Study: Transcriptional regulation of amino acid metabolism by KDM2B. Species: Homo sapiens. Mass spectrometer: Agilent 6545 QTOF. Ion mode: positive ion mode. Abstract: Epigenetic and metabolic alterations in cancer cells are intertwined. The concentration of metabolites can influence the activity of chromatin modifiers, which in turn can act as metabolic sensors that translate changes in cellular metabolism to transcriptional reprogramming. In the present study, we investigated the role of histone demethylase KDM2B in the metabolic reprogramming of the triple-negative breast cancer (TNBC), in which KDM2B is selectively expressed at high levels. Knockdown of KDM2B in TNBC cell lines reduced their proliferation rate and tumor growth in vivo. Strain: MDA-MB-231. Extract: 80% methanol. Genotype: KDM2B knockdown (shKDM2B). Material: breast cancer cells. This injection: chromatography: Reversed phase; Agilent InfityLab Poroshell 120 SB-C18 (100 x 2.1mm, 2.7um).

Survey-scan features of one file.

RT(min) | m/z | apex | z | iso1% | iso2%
1.28 | 257.073 | 4.1e5 | - | - | -
1.28 | 374.782 | 4.1e5 | - | - | -
1.28 | 663.043 | 2.4e5 | - | - | -
1.28 | 668.026 | 2.2e5 | - | - | -
1.28 | 364.037 | 2.1e5 | - | - | -
1.28 | 742.020 | 2.1e5 | - | - | -
1.28 | 851.949 | 2.1e5 | - | - | -
1.28 | 229.129 | 2.0e5 | - | - | -
1.28 | 791.947 | 1.8e5 | - | - | -
1.28 | 690.007 | 1.7e5 | - | - | -
1.30 | 163.060 | 6.3e5 | - | - | -
1.30 | 298.100 | 5.4e5 | - | - | -
1.30 | 302.037 | 3.7e5 | - | - | -
1.30 | 315.969 | 2.0e5 | - | - | -
1.30 | 214.969 | 2.0e5 | - | - | -
1.30 | 255.966 | 2.0e5 | - | - | -
1.30 | 253.969 | 1.9e5 | - | - | -
1.30 | 641.060 | 1.8e5 | - | - | -
1.30 | 447.989 | 1.7e5 | - | - | -
1.30 | 359.995 | 1.5e5 | - | - | -
1.31 | 161.092 | 1.0e6 | - | - | -
1.31 | 337.160 | 5.3e5 | - | - | -
1.31 | 103.039 | 3.3e5 | - | - | -
1.31 | 192.987 | 3.0e5 | - | - | -
1.31 | 149.961 | 2.7e5 | - | - | -
1.31 | 98.060 | 2.5e5 | - | - | -
1.31 | 217.993 | 2.3e5 | - | - | -
1.32 | 209.058 | 1.0e6 | - | - | -
1.32 | 223.012 | 8.0e5 | - | - | -
1.32 | 222.097 | 6.2e5 | - | - | -
1.32 | 427.094 | 6.0e5 | - | - | -
1.32 | 449.076 | 3.0e5 | - | - | -
1.32 | 374.734 | 2.6e5 | - | - | -
1.32 | 280.970 | 2.2e5 | - | - | -
1.32 | 260.053 | 2.1e5 | - | - | -
1.32 | 342.971 | 2.1e5 | - | - | -
1.32 | 320.082 | 1.9e5 | - | - | -
1.32 | 432.692 | 1.8e5 | - | - | -
1.33 | 196.002 | 2.9e5 | - | - | -
1.33 | 241.079 | 2.8e5 | - | - | -
1.33 | 167.031 | 2.4e5 | - | - | -
1.33 | 178.071 | 2.2e5 | - | - | -
1.33 | 232.024 | 2.0e5 | - | - | -
1.34 | 263.087 | 1.2e6 | - | - | -
1.34 | 219.097 | 9.2e5 | - | - | -
1.34 | 193.131 | 3.0e5 | - | - | -
1.34 | 351.068 | 2.7e5 | - | - | -
1.34 | 307.050 | 1.7e5 | - | - | -
1.35 | 330.138 | 1.1e6 | 1 | 11 | -
1.35 | 406.131 | 1.0e6 | 1 | 16 | -
1.35 | 175.090 | 9.6e5 | - | - | -
1.35 | 218.919 | 4.5e5 | - | - | -
1.35 | 285.069 | 4.4e5 | - | - | -
1.35 | 384.149 | 3.4e5 | 1 | 21 | -
1.35 | 172.004 | 3.4e5 | - | - | -
1.35 | 393.052 | 2.7e5 | - | - | -
1.35 | 730.235 | 2.1e5 | - | - | -
1.35 | 190.118 | 1.8e5 | - | - | -
1.35 | 470.954 | 1.7e5 | - | - | -
1.35 | 295.102 | 1.6e5 | - | - | -
1.35 | 441.297 | 1.5e5 | - | - | -
1.36 | 158.964 | 8.7e5 | - | - | -
1.36 | 226.951 | 6.6e5 | - | - | -
1.36 | 426.991 | 4.4e5 | - | - | -
1.36 | 625.115 | 4.0e5 | - | - | -
1.36 | 134.996 | 2.7e5 | - | - | -
1.36 | 274.880 | 2.1e5 | - | - | -
1.36 | 276.878 | 1.4e5 | - | - | -
1.38 | 246.090 | 9.6e5 | - | - | -
1.38 | 122.071 | 8.6e5 | - | - | -
1.38 | 172.120 | 4.7e5 | - | - | -
1.38 | 189.073 | 4.0e5 | - | - | -
1.38 | 365.105 | 4.0e5 | - | - | -
1.38 | 119.085 | 2.9e5 | - | - | -
1.38 | 527.157 | 2.6e5 | - | - | -
1.38 | 271.089 | 1.6e5 | - | - | -
1.38 | 360.149 | 1.4e5 | - | - | -
1.39 | 238.037 | 8.4e5 | 1 | 10 | -
1.39 | 249.108 | 5.7e5 | - | - | -
1.39 | 357.249 | 5.4e5 | 1 | 18 | -
1.39 | 546.203 | 4.2e5 | 1 | 25 | -
1.39 | 286.104 | 3.0e5 | - | - | -
1.39 | 231.097 | 3.0e5 | - | - | -
1.39 | 343.233 | 2.9e5 | 1 | 20 | -
1.39 | 609.090 | 2.7e5 | 1 | 34 | -
1.39 | 203.223 | 2.4e5 | - | - | -
1.39 | 522.202 | 1.8e5 | - | - | -
1.39 | 179.630 | 1.5e5 | - | - | -
1.40 | 299.084 | 6.2e5 | - | - | -
1.40 | 569.978 | 5.0e5 | - | - | -
1.40 | 368.022 | 4.7e5 | - | - | -
1.40 | 547.994 | 3.7e5 | - | - | -
1.40 | 242.076 | 3.3e5 | - | - | -
1.40 | 689.211 | 2.1e5 | - | - | -
1.40 | 154.097 | 2.0e5 | - | - | -
1.40 | 525.960 | 1.9e5 | - | - | -
1.40 | 554.939 | 1.8e5 | - | - | -
1.40 | 576.919 | 1.8e5 | - | - | -
1.40 | 921.010 | 1.7e5 | - | - | -
1.41 | 215.046 | 1.2e6 | - | - | -
1.41 | 571.951 | 7.7e5 | - | - | -
1.41 | 173.092 | 7.6e5 | - | - | -
1.41 | 855.066 | 7.3e5 | 1 | 23 | -
1.41 | 877.048 | 6.3e5 | 1 | 29 | -
1.41 | 560.077 | 6.3e5 | 1 | 18 | -
1.41 | 566.998 | 5.8e5 | - | - | -
1.41 | 629.938 | 5.4e5 | - | - | -
1.41 | 621.929 | 4.9e5 | 1 | 12 | -
1.41 | 216.029 | 4.9e5 | - | - | -
1.41 | 958.988 | 4.6e5 | 1 | 33 | -
1.41 | 473.118 | 3.8e5 | - | - | -
1.41 | 980.971 | 3.6e5 | - | - | -
1.41 | 314.083 | 3.6e5 | - | - | -
1.41 | 164.091 | 3.4e5 | - | - | -
1.41 | 651.917 | 3.3e5 | - | - | -
1.41 | 582.059 | 3.2e5 | - | - | -
1.41 | 259.092 | 3.1e5 | - | - | -
1.41 | 422.035 | 3.0e5 | - | - | -
1.41 | 899.028 | 3.0e5 | - | - | -
1.41 | 497.998 | 2.2e5 | - | - | -
1.41 | 606.083 | 2.2e5 | - | - | -
1.41 | 363.187 | 2.1e5 | - | - | -
1.41 | 320.108 | 1.9e5 | - | - | -
1.41 | 589.919 | 1.8e5 | - | - | -
1.41 | 516.010 | 1.8e5 | - | - | -
1.41 | 461.008 | 1.8e5 | - | - | -
1.41 | 481.954 | 1.6e5 | - | - | -
1.41 | 292.102 | 1.4e5 | - | - | -
1.42 | 255.097 | 1.3e6 | 1 | 13 | -
1.42 | 526.954 | 7.6e5 | 1 | 26 | -
1.42 | 134.081 | 4.7e5 | - | - | -
1.42 | 222.997 | 3.8e5 | - | - | -
1.42 | 228.097 | 3.2e5 | - | - | -
1.42 | 235.092 | 3.2e5 | - | - | -
1.42 | 103.039 | 3.0e5 | - | - | -
1.42 | 333.176 | 2.9e5 | - | - | -
1.42 | 257.073 | 2.8e5 | - | - | -
1.42 | 378.114 | 2.6e5 | - | - | -
1.42 | 217.118 | 1.5e5 | - | - | -
1.43 | 744.081 | 5.6e5 | 1 | 26 | -
1.43 | 372.544 | 5.2e5 | 2 | 28 | -
1.43 | 260.112 | 2.6e5 | - | - | -
1.43 | 232.129 | 2.1e5 | - | - | -
1.43 | 509.976 | 2.1e5 | - | - | -
1.43 | 177.050 | 1.9e5 | - | - | -
1.43 | 319.018 | 1.8e5 | - | - | -
1.43 | 483.990 | 1.6e5 | - | - | -
1.43 | 893.043 | 1.4e5 | - | - | -
1.44 | 280.138 | 8.4e5 | 1 | 10 | -
1.44 | 487.994 | 8.2e5 | 1 | 12 | -
1.44 | 551.966 | 8.1e5 | 1 | 13 | -
1.44 | 152.055 | 5.7e5 | - | - | -
1.44 | 593.961 | 5.7e5 | - | - | -
1.44 | 665.982 | 5.5e5 | - | - | -
1.44 | 293.170 | 4.8e5 | - | - | -
1.44 | 687.964 | 3.3e5 | - | - | -
1.44 | 172.984 | 3.1e5 | - | - | -
1.44 | 276.969 | 2.6e5 | - | - | -
1.44 | 681.976 | 2.5e5 | - | - | -
1.44 | 250.085 | 2.5e5 | - | - | -
1.44 | 587.947 | 2.3e5 | - | - | -
1.44 | 766.064 | 2.0e5 | - | - | -
1.44 | 139.086 | 1.9e5 | - | - | -
1.44 | 484.116 | 1.5e5 | - | - | -
1.46 | 200.974 | 1.2e6 | - | - | -
1.46 | 565.965 | 1.1e6 | - | - | -
1.46 | 245.112 | 7.1e5 | - | - | -
1.46 | 369.006 | 6.3e5 | 1 | 21 | -
1.46 | 582.993 | 4.8e5 | - | - | -
1.46 | 258.933 | 4.6e5 | - | - | -
1.46 | 298.951 | 4.5e5 | - | - | -
1.46 | 342.069 | 4.0e5 | - | - | -
1.46 | 194.966 | 2.7e5 | - | - | -
1.46 | 356.977 | 2.4e5 | - | - | -
1.46 | 573.947 | 2.3e5 | - | - | -
1.46 | 467.137 | 2.3e5 | - | - | -
1.46 | 320.932 | 2.3e5 | - | - | -
1.46 | 236.950 | 2.2e5 | - | - | -
1.46 | 230.009 | 1.9e5 | - | - | -
1.46 | 462.180 | 1.7e5 | - | - | -
1.46 | 234.953 | 1.6e5 | - | - | -
1.46 | 260.930 | 1.5e5 | - | - | -
1.46 | 610.987 | 1.4e5 | - | - | -
1.47 | 198.097 | 5.7e5 | - | - | -
1.47 | 224.128 | 1.8e5 | - | - | -
1.48 | 244.092 | 1.0e6 | - | - | -
1.48 | 114.066 | 7.9e5 | - | - | -
1.48 | 229.025 | 7.9e5 | - | - | -
1.48 | 112.051 | 5.0e5 | - | - | -
1.48 | 252.101 | 3.2e5 | - | - | -
1.48 | 222.914 | 1.4e5 | - | - | -
1.49 | 207.043 | 1.1e6 | - | - | -
1.49 | 484.275 | 7.6e5 | 1 | 24 | 5
1.49 | 156.101 | 3.9e5 | - | - | -
1.49 | 249.982 | 1.7e5 | - | - | -
1.50 | 606.919 | 7.4e5 | - | - | -
1.50 | 119.085 | 3.4e5 | - | - | -
1.51 | 217.068 | 4.3e5 | - | - | -
1.51 | 235.996 | 3.9e5 | - | - | -
1.51 | 310.052 | 3.0e5 | - | - | -
